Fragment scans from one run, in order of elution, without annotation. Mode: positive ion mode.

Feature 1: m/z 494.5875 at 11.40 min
112.039(9)
114.104(10)
158.963(22)
185.135(10)
193.087(9)
226.763(8)
226.952(100)
241.276(10)
242.284(16)
294.936(9)
333.199(9)
353.828(9)
362.924(9)
389.684(8)
414.350(9)
432.306(9)
471.793(11)
491.393(11)

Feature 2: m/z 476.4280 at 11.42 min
226.221(43)
243.935(37)
256.264(53)
260.238(35)
305.198(31)
307.825(35)
314.900(34)
434.348(33)
458.151(31)
459.370(26)
473.336(100)
473.478(32)
474.307(42)
474.342(40)
474.802(43)

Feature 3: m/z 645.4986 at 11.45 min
135.099(44)
136.060(37)
224.039(35)
226.947(57)
260.133(37)
263.152(35)
265.142(38)
335.196(35)
432.311(38)
439.148(62)
480.895(39)
512.196(35)
519.326(77)
575.151(35)
585.341(38)
592.364(35)
611.424(58)
643.462(100)

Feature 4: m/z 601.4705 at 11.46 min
117.069(29)
154.065(34)
158.964(29)
173.157(31)
177.109(34)
190.153(28)
192.101(28)
226.950(73)
261.103(30)
294.936(34)
362.924(100)
424.149(32)
430.913(71)
451.181(31)
485.379(29)
598.409(29)
598.904(31)
599.422(46)

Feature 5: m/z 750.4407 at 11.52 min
178.035(4)
226.950(8)
335.306(5)
362.921(7)
388.852(5)
430.918(11)
447.890(5)
568.978(5)
693.346(5)
709.380(100)
710.386(67)
711.379(53)
712.382(28)
713.401(7)
717.494(5)
746.837(5)
747.858(5)
748.704(5)

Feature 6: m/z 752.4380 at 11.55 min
158.963(6)
226.949(12)
325.092(6)
335.223(6)
398.768(6)
411.321(15)
428.315(6)
523.608(6)
547.300(8)
612.504(6)
619.910(6)
685.453(9)
709.379(100)
709.612(6)
710.383(51)
711.379(53)
712.379(27)
713.384(9)

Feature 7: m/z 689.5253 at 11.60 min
143.892(27)
151.040(31)
158.963(29)
181.126(26)
226.951(36)
245.180(28)
341.210(26)
351.083(28)
352.905(44)
420.880(38)
437.278(29)
438.344(26)
438.523(30)
470.324(27)
513.454(27)
625.490(27)
686.440(100)
687.511(51)

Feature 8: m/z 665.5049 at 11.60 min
204.105(28)
226.949(100)
271.130(32)
301.145(32)
311.290(33)
342.174(32)
356.236(28)
362.924(44)
371.195(29)
404.126(28)
430.909(38)
439.657(31)
540.883(27)
551.276(30)
566.899(28)
617.464(28)
662.466(50)
663.457(32)

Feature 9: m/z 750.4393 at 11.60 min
226.948(25)
242.926(10)
362.926(12)
393.236(8)
409.883(8)
430.918(8)
471.183(9)
517.810(9)
591.941(9)
653.355(8)
688.316(8)
709.380(100)
710.383(45)
711.377(57)
712.387(21)
746.853(23)
747.473(10)
747.845(17)

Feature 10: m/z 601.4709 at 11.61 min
226.952(100)
236.172(28)
362.931(50)
475.306(32)

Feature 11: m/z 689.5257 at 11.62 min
154.196(42)
158.966(42)
214.158(42)
289.180(44)
295.231(62)
353.223(52)
366.895(42)
389.311(42)
420.891(45)
435.141(42)
494.305(51)
553.506(46)
574.626(52)
664.926(42)
686.436(100)
686.509(56)
687.131(42)
687.437(75)

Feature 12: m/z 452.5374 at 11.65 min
180.986(91)
184.892(57)
214.991(75)
254.248(64)
261.029(63)
270.314(70)
291.275(64)
374.176(89)
385.222(63)
385.296(93)
387.138(91)
410.765(64)
412.325(84)
449.288(77)
449.358(61)
450.363(100)

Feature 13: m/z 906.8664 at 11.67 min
147.075(7)
158.962(16)
167.934(6)
226.952(100)
294.936(10)
362.926(43)
430.910(26)
430.964(8)
457.323(7)
498.908(13)
566.887(17)
634.869(30)
635.880(9)
702.865(30)
770.851(27)
771.846(8)
838.839(11)
901.590(7)

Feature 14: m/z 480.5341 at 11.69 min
100.076(22)
143.001(20)
223.132(22)
228.227(19)
254.296(20)
256.261(100)
257.268(18)
270.310(21)
294.938(19)
298.316(22)
411.309(21)
412.821(20)
432.882(21)
440.926(21)
441.301(20)
468.449(20)
477.485(22)
478.402(33)

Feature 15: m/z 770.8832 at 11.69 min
158.964(19)
226.952(100)
227.955(12)
292.904(9)
294.934(15)
334.323(8)
360.213(9)
362.927(35)
430.915(26)
431.929(12)
474.090(9)
479.212(8)
498.904(45)
566.881(26)
567.902(18)
634.873(24)
635.878(15)
702.866(12)

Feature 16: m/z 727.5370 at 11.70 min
154.884(21)
158.962(29)
177.115(23)
203.133(24)
248.143(21)
301.211(23)
308.220(18)
331.176(20)
413.347(23)
487.340(21)
589.137(24)
648.653(22)
685.432(100)
686.439(74)
698.981(21)
709.495(19)
724.473(19)
725.584(22)

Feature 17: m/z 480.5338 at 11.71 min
175.954(10)
195.066(11)
228.230(23)
256.261(100)
257.271(20)
270.308(19)
284.293(29)
300.689(11)
312.322(23)
341.360(10)
354.387(10)
371.161(15)
411.221(11)
441.026(10)
474.814(12)
478.384(18)
478.458(12)
478.502(12)

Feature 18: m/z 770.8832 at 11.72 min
121.115(11)
158.965(30)
226.951(100)
227.952(13)
286.297(10)
291.190(10)
362.931(40)
430.914(58)
474.073(9)
482.528(9)
498.899(72)
566.892(31)
567.396(11)
634.879(30)
658.481(10)
698.474(9)
698.991(11)
767.618(11)

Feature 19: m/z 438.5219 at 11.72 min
154.087(77)
158.967(54)
183.207(72)
214.248(77)
239.022(100)
267.115(62)
278.778(54)
286.311(51)
301.181(49)
358.248(68)
371.164(46)
372.171(75)
373.168(57)
373.195(60)
384.204(68)
391.340(65)
394.402(57)
435.378(82)

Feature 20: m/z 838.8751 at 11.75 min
158.965(24)
218.089(6)
226.950(100)
362.922(20)
411.339(7)
430.914(18)
473.705(7)
563.188(6)
566.884(29)
587.592(7)
631.451(7)
634.866(12)
654.159(8)
685.427(7)
702.860(19)
703.876(7)
770.857(8)
835.582(7)

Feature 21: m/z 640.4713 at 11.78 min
129.064(35)
150.097(46)
158.967(46)
162.994(37)
175.952(35)
215.062(41)
226.951(100)
283.269(58)
314.058(40)
337.197(38)
343.165(38)
361.208(49)
385.227(41)
422.334(36)
498.824(37)
542.430(36)
573.485(46)
621.471(45)

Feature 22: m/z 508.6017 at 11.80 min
135.928(57)
158.965(72)
180.118(54)
193.123(61)
226.948(65)
227.954(77)
240.267(68)
256.296(62)
284.329(61)
307.115(57)
357.139(58)
371.164(100)
440.138(67)
505.317(61)
505.504(55)
505.543(77)
506.519(96)
506.584(65)

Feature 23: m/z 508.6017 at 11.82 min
159.008(51)
184.932(64)
227.008(100)
230.981(77)
256.323(53)
318.876(55)
333.348(61)
342.994(51)
373.257(52)
373.445(60)
412.405(64)
437.431(55)
443.429(70)
465.420(57)
475.434(64)
498.671(53)
505.534(53)
505.584(53)

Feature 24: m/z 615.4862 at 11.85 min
136.176(33)
171.222(94)
203.191(37)
227.061(86)
243.044(31)
247.251(35)
342.785(29)
343.306(37)
431.132(34)
475.528(33)
578.721(29)
579.401(37)
582.687(32)
599.781(31)
612.232(100)
613.227(29)
613.723(34)
613.810(60)

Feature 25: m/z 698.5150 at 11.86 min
119.144(9)
159.042(12)
191.852(8)
227.064(100)
263.099(9)
295.086(12)
363.103(14)
388.417(8)
421.086(10)
431.125(50)
499.150(17)
567.165(25)
613.237(8)
635.197(11)
680.274(10)
690.733(9)
696.863(8)
697.008(8)

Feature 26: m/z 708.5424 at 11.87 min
227.012(7)
243.999(6)
244.164(5)
284.973(5)
363.019(7)
439.308(12)
440.318(6)
495.389(100)
496.393(28)
500.425(5)
551.464(59)
552.466(24)
607.539(29)
608.542(6)
663.618(59)
664.621(29)
665.625(9)
705.652(11)

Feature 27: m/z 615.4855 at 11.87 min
136.148(59)
171.182(56)
227.005(53)
227.096(28)
227.254(66)
230.978(26)
275.053(29)
343.219(32)
371.315(27)
396.446(100)
397.318(27)
452.515(39)
556.871(27)
582.539(40)
584.496(27)
609.592(28)
612.579(49)
613.488(28)

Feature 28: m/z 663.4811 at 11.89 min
216.991(18)
227.007(68)
295.011(23)
307.192(20)
363.018(33)
383.239(18)
431.025(32)
439.311(28)
440.317(27)
495.390(100)
496.393(43)
551.467(23)
552.463(21)
607.544(67)
608.557(35)
659.653(44)
660.656(90)
661.661(36)

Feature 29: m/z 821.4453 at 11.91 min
156.176(7)
159.005(11)
161.149(30)
162.158(7)
227.011(15)
232.233(7)
244.016(8)
271.049(8)
298.355(8)
363.023(8)
387.269(8)
488.457(9)
531.926(8)
609.546(8)
685.611(100)
686.607(53)
687.609(7)
786.298(8)

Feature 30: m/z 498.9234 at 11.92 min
159.043(22)
184.004(6)
227.067(100)
228.069(7)
253.004(4)
295.091(14)
296.082(5)
360.660(5)
363.109(17)
364.116(8)
398.850(5)
431.126(8)
495.815(14)
496.081(5)
496.675(4)
496.784(6)
496.821(6)
497.085(6)

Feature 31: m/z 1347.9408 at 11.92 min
159.049(4)
227.065(13)
438.402(4)
599.202(4)
676.801(6)
685.784(100)
685.974(4)
686.786(40)
687.790(15)
688.790(5)
703.784(4)
704.814(4)
742.858(4)
886.324(4)
897.452(4)
968.151(4)
1017.378(4)
1342.870(4)

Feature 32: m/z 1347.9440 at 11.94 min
106.977(5)
159.007(6)
227.009(8)
363.019(10)
480.015(4)
560.855(4)
587.540(4)
667.408(5)
685.606(100)
685.695(6)
686.611(50)
687.618(11)
728.660(5)
771.057(6)
1179.059(5)
1230.020(5)
1243.802(6)
1327.161(5)

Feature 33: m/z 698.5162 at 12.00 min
65.938(7)
107.991(6)
146.157(6)
159.002(14)
203.152(6)
227.005(100)
227.098(6)
295.013(10)
302.793(7)
311.375(6)
312.365(6)
357.235(6)
363.014(11)
431.017(35)
432.026(11)
499.021(19)
567.027(15)
696.820(13)

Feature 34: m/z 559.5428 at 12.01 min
227.061(100)
290.062(43)
295.080(66)
353.064(55)
354.070(44)
355.066(46)
421.080(69)
455.976(45)
487.829(40)
494.370(59)
501.521(39)
513.713(46)
516.757(87)
529.564(51)
538.524(48)
557.684(54)
557.726(74)
557.752(46)

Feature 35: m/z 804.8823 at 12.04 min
143.013(8)
146.187(100)
147.189(8)
159.037(13)
193.208(7)
227.058(38)
228.059(10)
279.139(9)
363.104(27)
390.351(8)
431.116(21)
466.762(7)
499.140(8)
567.164(12)
635.177(14)
636.204(8)
703.190(13)
722.586(8)

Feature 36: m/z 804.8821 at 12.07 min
146.187(100)
147.181(8)
206.173(7)
227.057(56)
261.236(7)
362.794(10)
363.099(24)
431.123(16)
437.454(7)
507.520(9)
522.848(7)
567.158(13)
635.175(10)
765.361(7)
772.907(7)
801.171(7)
802.036(8)
802.933(9)

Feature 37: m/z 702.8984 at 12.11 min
159.001(35)
212.171(6)
227.007(94)
228.007(9)
295.009(8)
299.181(9)
358.320(6)
363.014(25)
364.007(8)
388.942(7)
431.016(100)
432.017(10)
499.016(31)
567.026(21)
631.548(6)
699.165(10)
700.639(9)
700.813(7)

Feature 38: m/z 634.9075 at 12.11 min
159.001(70)
226.963(10)
227.006(100)
228.004(9)
295.010(18)
311.378(8)
320.947(9)
363.012(81)
364.017(26)
365.018(10)
431.014(64)
432.017(12)
462.473(9)
499.015(27)
516.550(9)
567.022(8)
589.593(8)
632.279(9)

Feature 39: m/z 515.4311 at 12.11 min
158.994(28)
173.030(32)
201.914(33)
227.004(100)
242.981(44)
292.356(31)
293.364(26)
297.174(28)
312.014(26)
363.011(36)
382.412(26)
482.400(31)
483.493(80)
485.399(34)
485.496(30)
513.454(43)
513.497(39)
513.916(30)

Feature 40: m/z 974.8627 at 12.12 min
100.883(10)
159.003(13)
227.005(100)
295.010(13)
363.012(32)
431.017(38)
499.026(16)
567.017(10)
617.390(11)
635.036(12)
645.336(10)
703.030(24)
704.022(13)
705.023(11)
771.036(11)
839.038(17)
971.758(17)
971.911(11)

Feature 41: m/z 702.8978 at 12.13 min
159.038(26)
227.059(100)
293.025(7)
295.081(17)
339.373(5)
363.101(22)
365.099(6)
431.119(67)
432.122(8)
432.154(6)
433.122(8)
499.143(19)
503.426(5)
567.154(6)
631.568(6)
698.815(6)
699.332(10)
701.164(5)

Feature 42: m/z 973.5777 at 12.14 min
159.040(25)
227.058(100)
228.057(16)
295.082(22)
353.086(12)
363.102(70)
415.300(11)
431.118(18)
461.056(12)
466.758(15)
499.150(17)
531.464(11)
567.161(15)
703.200(30)
704.191(15)
771.219(17)
839.244(36)
972.019(15)

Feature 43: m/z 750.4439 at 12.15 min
227.060(36)
369.344(10)
380.101(11)
411.306(10)
442.514(11)
494.755(10)
652.182(10)
666.235(12)
685.758(15)
686.767(13)
693.681(25)
709.716(100)
710.726(60)
711.712(50)
712.725(22)
713.728(13)
747.202(18)
748.215(23)

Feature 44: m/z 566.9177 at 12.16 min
90.999(8)
123.140(9)
159.002(41)
184.937(9)
227.006(88)
230.986(9)
295.009(36)
363.013(100)
365.014(8)
431.018(91)
432.018(16)
433.028(8)
520.712(8)
522.678(9)
522.728(8)
526.557(8)
527.571(8)
535.343(9)

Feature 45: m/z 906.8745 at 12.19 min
158.962(12)
209.199(12)
226.951(100)
231.064(8)
294.937(23)
362.926(68)
377.231(9)
430.911(27)
454.836(9)
498.126(9)
498.903(13)
566.887(18)
634.876(36)
702.863(36)
703.876(11)
766.476(10)
770.849(14)
838.828(15)

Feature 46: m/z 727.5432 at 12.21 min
226.949(6)
320.861(3)
362.931(4)
456.854(4)
494.594(3)
592.818(3)
602.133(2)
685.299(3)
685.436(100)
685.532(3)
685.654(3)
686.437(62)
687.216(2)
687.442(17)
687.559(2)
688.437(4)
692.319(3)
725.516(4)

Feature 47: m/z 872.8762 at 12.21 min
158.964(16)
181.076(10)
226.951(100)
227.965(10)
294.940(20)
362.929(30)
375.306(11)
430.917(35)
492.860(12)
498.903(12)
559.534(11)
566.886(22)
702.862(42)
744.208(11)
771.885(13)
828.842(11)
869.561(12)
870.781(17)

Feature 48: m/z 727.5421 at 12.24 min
158.966(2)
226.953(3)
362.921(3)
674.302(2)
685.436(100)
686.440(45)
687.063(2)
687.442(7)
688.447(2)
703.444(3)

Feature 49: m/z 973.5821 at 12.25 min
158.964(22)
226.950(100)
265.957(13)
294.937(13)
362.924(32)
430.911(38)
501.195(15)
566.885(32)
572.194(14)
634.875(15)
676.251(15)
702.864(44)
770.843(25)
838.829(36)
906.820(26)
944.514(14)
955.521(31)
969.761(14)

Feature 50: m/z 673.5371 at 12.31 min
200.952(46)
226.950(84)
238.131(44)
319.209(46)
339.212(47)
356.825(45)
363.935(48)
404.913(100)
467.947(47)
469.912(45)
472.909(81)
494.171(50)
641.453(50)
669.964(54)
670.499(47)
670.963(63)
671.437(47)
671.509(48)

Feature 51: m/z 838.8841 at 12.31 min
158.964(23)
226.951(100)
227.955(6)
228.972(7)
272.173(6)
294.937(7)
362.926(19)
430.911(35)
433.341(7)
498.900(18)
503.049(6)
566.888(38)
567.893(9)
634.882(10)
636.880(9)
702.861(37)
704.852(7)
770.850(17)

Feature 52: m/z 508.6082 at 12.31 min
127.036(53)
142.080(49)
226.949(100)
235.137(52)
240.285(52)
284.287(48)
348.778(49)
362.913(45)
371.161(86)
398.210(48)
438.992(55)
439.810(43)
443.193(51)
465.519(43)
466.554(53)
505.511(74)
506.312(61)
506.562(54)

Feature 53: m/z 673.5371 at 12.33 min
158.968(53)
226.951(63)
278.220(54)
279.225(42)
300.152(50)
365.296(49)
395.124(46)
398.275(41)
417.459(47)
423.265(44)
583.869(45)
625.424(41)
641.939(41)
669.971(62)
670.461(100)
670.656(56)
671.477(50)
671.574(41)

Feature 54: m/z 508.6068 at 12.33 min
106.952(38)
179.974(36)
226.952(79)
254.303(40)
270.254(38)
284.302(35)
308.714(42)
312.663(46)
371.161(54)
413.266(36)
439.198(34)
443.911(36)
463.085(39)
464.516(42)
505.438(85)
505.507(59)
506.435(36)
506.522(100)

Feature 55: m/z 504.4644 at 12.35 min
156.106(35)
184.883(64)
255.254(34)
279.279(42)
295.938(38)
298.975(37)
320.873(49)
329.236(38)
371.165(31)
388.387(46)
389.173(30)
439.149(35)
450.514(40)
455.325(37)
501.333(69)
501.522(44)
502.338(57)
502.493(100)

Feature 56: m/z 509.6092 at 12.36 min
226.948(70)
240.271(48)
242.922(49)
243.285(52)
252.878(61)
259.150(46)
280.337(46)
300.888(50)
306.882(44)
331.004(48)
339.996(57)
371.189(48)
415.333(46)
465.543(53)
507.320(62)
507.413(63)
507.565(67)
507.816(100)

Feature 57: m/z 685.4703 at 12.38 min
127.075(39)
158.964(65)
226.952(94)
272.215(42)
294.943(67)
321.958(55)
323.317(50)
357.150(45)
362.920(43)
365.362(45)
469.933(40)
511.368(58)
559.399(40)
566.896(45)
611.630(42)
614.492(41)
666.812(45)
683.430(100)

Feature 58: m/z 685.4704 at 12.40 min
107.969(22)
226.953(100)
243.934(21)
270.968(23)
277.144(20)
278.843(20)
286.922(21)
397.240(25)
401.946(29)
430.919(24)
447.912(31)
498.906(25)
522.600(20)
550.286(25)
569.440(26)
619.077(23)
681.505(20)
683.432(23)

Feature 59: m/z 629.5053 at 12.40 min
146.105(33)
158.965(52)
226.955(100)
243.176(29)
255.123(29)
259.134(28)
272.897(35)
332.261(28)
362.919(57)
363.933(32)
422.881(32)
430.913(75)
458.886(33)
475.297(28)
494.926(32)
586.441(39)
599.378(31)
626.638(35)

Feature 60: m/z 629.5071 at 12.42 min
108.859(23)
158.965(26)
226.951(100)
264.206(22)
269.256(25)
357.144(31)
362.924(38)
430.912(73)
496.998(25)
552.429(21)
563.347(24)
563.461(27)
565.110(27)
566.885(27)
598.878(25)
626.631(25)
627.322(27)
627.501(41)

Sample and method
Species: Cyanobacteria
Mass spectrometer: maXis
Preparation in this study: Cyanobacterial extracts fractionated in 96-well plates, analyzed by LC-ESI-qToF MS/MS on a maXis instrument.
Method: LC-ESI-qToF MS/MS, maXis
Title: Cyanobacteria
